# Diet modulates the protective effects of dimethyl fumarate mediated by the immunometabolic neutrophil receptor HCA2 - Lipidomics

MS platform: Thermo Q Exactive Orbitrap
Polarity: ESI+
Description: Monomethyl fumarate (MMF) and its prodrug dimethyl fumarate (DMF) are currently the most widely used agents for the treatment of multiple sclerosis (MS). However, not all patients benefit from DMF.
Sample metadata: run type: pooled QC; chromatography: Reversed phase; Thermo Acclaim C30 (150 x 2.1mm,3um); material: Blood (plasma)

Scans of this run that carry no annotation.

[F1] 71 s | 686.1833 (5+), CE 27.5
Mass	239.150	243.123	283.176	287.149	327.202	331.176	371.228	375.203	415.255	419.228
intensity	97	60	100	70	84	63	67	57	46	52

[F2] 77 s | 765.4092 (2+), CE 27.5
Mass	765.419	1507.851	1508.845
intensity	100	3	1

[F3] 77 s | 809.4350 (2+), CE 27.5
Mass	809.446	1595.902
intensity	100	3

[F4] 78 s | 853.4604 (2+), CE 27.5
Mass	853.472	1683.949
intensity	100	2

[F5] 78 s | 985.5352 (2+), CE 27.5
Mass	1932.067	1948.117
intensity	37	100

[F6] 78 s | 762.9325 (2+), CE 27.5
Mass	133.086	437.236	481.263	525.289	569.316	1124.618	1125.116	1243.690	1287.719	1331.743
intensity	100	36	41	36	31	52	47	42	45	39

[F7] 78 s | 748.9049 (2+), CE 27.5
Mass	133.086	453.211	497.237	541.263	1103.605	1171.611	1215.637	1259.665	1303.690	1347.717
intensity	100	29	33	39	32	32	43	52	44	38

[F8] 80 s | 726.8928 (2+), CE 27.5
Mass	133.086	409.184	453.211	497.237	541.263	1127.585	1171.612	1215.638	1259.665	1303.688
intensity	100	28	30	39	38	34	50	58	61	38

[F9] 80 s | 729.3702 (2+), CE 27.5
Mass	157.755	729.380	1419.797	1420.792
intensity	7	42	100	13

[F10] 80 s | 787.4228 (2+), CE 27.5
Mass	787.433	1551.877
intensity	100	3

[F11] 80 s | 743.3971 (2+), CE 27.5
Mass	743.406	1463.824	1464.828
intensity	100	3	1

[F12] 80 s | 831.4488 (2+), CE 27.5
Mass	831.459	1639.929
intensity	100	2

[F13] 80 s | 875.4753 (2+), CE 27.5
Mass	875.486	1727.991	1728.981
intensity	100	3	4

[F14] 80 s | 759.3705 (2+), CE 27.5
Mass	164.421	759.377	1479.797	1480.798
intensity	7	35	100	21

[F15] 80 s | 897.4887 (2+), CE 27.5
Mass	897.500	1772.012	1773.011
intensity	100	4	4

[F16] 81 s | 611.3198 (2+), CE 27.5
Mass	87.044	89.060	91.953	133.086	177.113	611.327	897.499	897.999	1199.665	1200.672
intensity	1	5	1	3	1	100	7	4	6	1

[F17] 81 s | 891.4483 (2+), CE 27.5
Mass	193.773	853.972	1743.955	1744.954
intensity	5	3	100	23

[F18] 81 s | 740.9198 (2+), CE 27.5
Mass	133.086	393.211	437.236	481.264	525.290	569.317	1199.662	1243.689	1287.718	1331.743
intensity	100	23	26	32	28	24	33	45	36	29

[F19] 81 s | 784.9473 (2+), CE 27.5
Mass	133.086	437.238	481.263	525.290	569.316	1243.685	1287.715	1331.743	1375.765	1419.796
intensity	100	41	49	44	45	46	56	62	54	45

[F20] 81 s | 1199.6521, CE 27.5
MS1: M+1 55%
Mass	91.948	91.954	1199.665
intensity	1	2	100

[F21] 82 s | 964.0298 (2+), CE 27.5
Mass	964.040	1888.077	1904.074	1905.083
intensity	100	1	1	1

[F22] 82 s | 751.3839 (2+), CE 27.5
Mass	133.086	162.647	751.393	1463.823	1464.821
intensity	3	7	48	100	24

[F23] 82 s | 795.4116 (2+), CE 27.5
Mass	172.431	795.419	1551.876	1552.876
intensity	5	59	100	22

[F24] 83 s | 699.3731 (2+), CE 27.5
Mass	133.086	699.380	1375.767	1376.761
intensity	2	100	3	1

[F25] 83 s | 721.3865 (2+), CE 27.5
Mass	133.086	721.393	1419.800	1420.774
intensity	1	100	3	1

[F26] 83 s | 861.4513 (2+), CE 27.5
Mass	187.107	861.460	1683.955	1684.948
intensity	5	84	100	28

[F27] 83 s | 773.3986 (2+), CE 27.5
Mass	167.539	773.407	1507.850	1508.854
intensity	5	46	100	31

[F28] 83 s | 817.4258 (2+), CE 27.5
Mass	177.323	817.433	1595.902	1596.898
intensity	5	76	100	31

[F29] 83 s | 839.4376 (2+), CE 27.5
Mass	182.215	839.446	1639.929	1640.920
intensity	5	79	100	30

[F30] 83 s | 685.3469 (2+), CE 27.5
Mass	133.085	147.971	685.354	1331.744	1332.747
intensity	5	7	32	100	13

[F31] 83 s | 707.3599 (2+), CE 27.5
Mass	133.086	152.863	707.367	1375.771	1376.770
intensity	8	7	33	100	23

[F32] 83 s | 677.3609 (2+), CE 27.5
Mass	133.086	155.071	177.112	560.265	677.367	1331.748	1332.748
intensity	7	1	2	1	100	5	5

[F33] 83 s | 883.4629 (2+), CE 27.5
Mass	191.998	883.472	1727.982	1728.975
intensity	5	91	100	23

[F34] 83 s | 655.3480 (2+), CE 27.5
Mass	91.953	95.050	99.045	111.045	133.086	177.113	655.354	963.538	964.039	1287.720
intensity	1	1	1	1	7	2	100	1	1	4

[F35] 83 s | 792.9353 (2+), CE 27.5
Mass	133.086	453.211	497.237	541.263	585.291	1259.666	1303.692	1347.723	1391.743	1435.773
intensity	100	47	54	51	50	49	67	72	63	58

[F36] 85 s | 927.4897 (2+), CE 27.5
Mass	133.086	201.784	927.499	1816.034	1817.039
intensity	2	4	100	91	21

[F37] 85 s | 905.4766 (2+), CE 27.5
Mass	196.890	905.486	1772.007	1773.009
intensity	5	100	97	25

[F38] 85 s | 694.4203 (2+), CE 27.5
Mass	111.044	113.060	131.071	133.086	134.090	137.060	155.071	177.113	239.150	283.176
intensity	9	7	8	100	7	7	7	27	6	6

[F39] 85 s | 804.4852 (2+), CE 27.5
Mass	131.071	133.086	155.071	175.097	177.113	283.176	1567.872	1568.853	1569.853	1570.857
intensity	9	100	8	7	30	10	8	42	51	9

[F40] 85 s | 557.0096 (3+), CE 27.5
Mass	133.086	162.731	253.772	284.839	353.091	387.855	641.239	1108.443	1393.107	1414.776
intensity	100	69	64	67	68	66	86	97	96	89

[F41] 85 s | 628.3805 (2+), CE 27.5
Mass	87.044	89.060	95.049	99.044	111.045	131.071	133.086	155.071	177.113	1217.626
intensity	21	100	6	5	9	5	70	8	19	5

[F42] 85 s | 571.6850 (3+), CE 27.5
Mass	133.086	223.689	229.166	242.236	321.420	332.817	369.703	386.369	907.419	1164.408
intensity	87	81	76	66	74	67	88	75	91	100

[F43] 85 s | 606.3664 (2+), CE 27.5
Mass	87.044	89.060	91.949	95.049	111.045	133.086	155.071	177.113	1172.624	1173.620
intensity	33	100	13	9	6	78	8	19	9	10

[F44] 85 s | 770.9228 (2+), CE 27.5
Mass	133.086	409.184	497.237	541.265	585.289	1215.627	1259.658	1303.688	1347.714	1391.744
intensity	100	27	34	35	32	25	35	42	44	31

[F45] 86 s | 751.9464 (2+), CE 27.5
Mass	111.043	133.085	155.071	162.647	162.758	177.113	283.175	1463.825	1464.826	1465.825
intensity	4	55	5	4	7	16	4	63	100	20

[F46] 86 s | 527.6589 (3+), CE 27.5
Mass	126.472	136.858	152.819	380.436	381.027	752.452	1101.127
intensity	46	53	39	59	100	74	76

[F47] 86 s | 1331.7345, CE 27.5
Mass	91.951	147.973	189.862	196.831	1331.744
intensity	11	6	1	2	100

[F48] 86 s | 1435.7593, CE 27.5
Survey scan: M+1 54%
Mass	113.841	396.023	448.269	646.826	1212.940	1435.771
intensity	2	2	2	2	2	100

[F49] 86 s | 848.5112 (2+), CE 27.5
Mass	131.070	133.086	155.071	175.096	177.113	283.176	1655.892	1656.910	1657.907	1658.891
intensity	8	100	7	7	33	7	11	71	100	18

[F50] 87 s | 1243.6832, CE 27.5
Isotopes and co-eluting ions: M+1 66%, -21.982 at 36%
Mass	91.949	91.955	310.242	517.293	665.198	869.103	1243.691
intensity	3	3	2	2	2	2	100

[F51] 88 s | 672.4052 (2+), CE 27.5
Mass	95.049	111.044	113.060	131.071	133.086	137.060	155.071	177.113	239.149	283.176
intensity	6	8	6	8	100	6	8	28	6	7

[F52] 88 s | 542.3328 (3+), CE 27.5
Mass	133.086	138.723	242.457	558.232	629.723	1063.285	1592.053
intensity	48	48	48	64	76	100	80

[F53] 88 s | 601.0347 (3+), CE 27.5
Mass	133.086	177.113	214.660	299.138	322.681	323.195	349.810	361.325	369.768	481.530
intensity	100	60	28	31	29	34	30	31	34	32

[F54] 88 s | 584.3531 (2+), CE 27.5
Mass	87.045	89.060	91.949	91.953	133.086	177.113	296.115	398.287	638.150	1021.314
intensity	27	100	10	19	47	16	10	11	11	12

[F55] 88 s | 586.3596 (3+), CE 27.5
Mass	133.086	177.113	207.687	238.355	247.820	376.518	456.919	555.978	591.517	1738.554
intensity	100	27	26	31	29	31	32	32	31	53

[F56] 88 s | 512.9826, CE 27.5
Mass	57.018	91.950	97.064	104.107	166.986	184.075	357.074	477.187	481.952
intensity	84	72	21	45	20	100	20	83	21

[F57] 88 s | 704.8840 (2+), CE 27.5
Mass	133.086	315.082	321.131	453.212	497.236	541.264	1127.571	1171.625	1215.619	1259.649
intensity	100	26	25	26	26	24	25	43	36	31

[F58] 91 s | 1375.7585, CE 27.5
Mass	290.779	331.269	459.921	767.320	778.461	1070.226	1210.986	1375.773
intensity	14	16	16	15	18	18	16	100

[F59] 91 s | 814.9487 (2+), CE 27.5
Mass	133.086	177.112	321.132	497.244	541.264	629.317	940.730	1347.718	1391.721	1435.796
intensity	100	26	36	29	37	34	29	50	35	43

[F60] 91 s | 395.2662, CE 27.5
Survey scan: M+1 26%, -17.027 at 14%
Mass	91.952	160.076	162.147	219.175	353.821	354.032	378.244	384.215	387.960
intensity	48	38	11	92	12	25	100	10	11
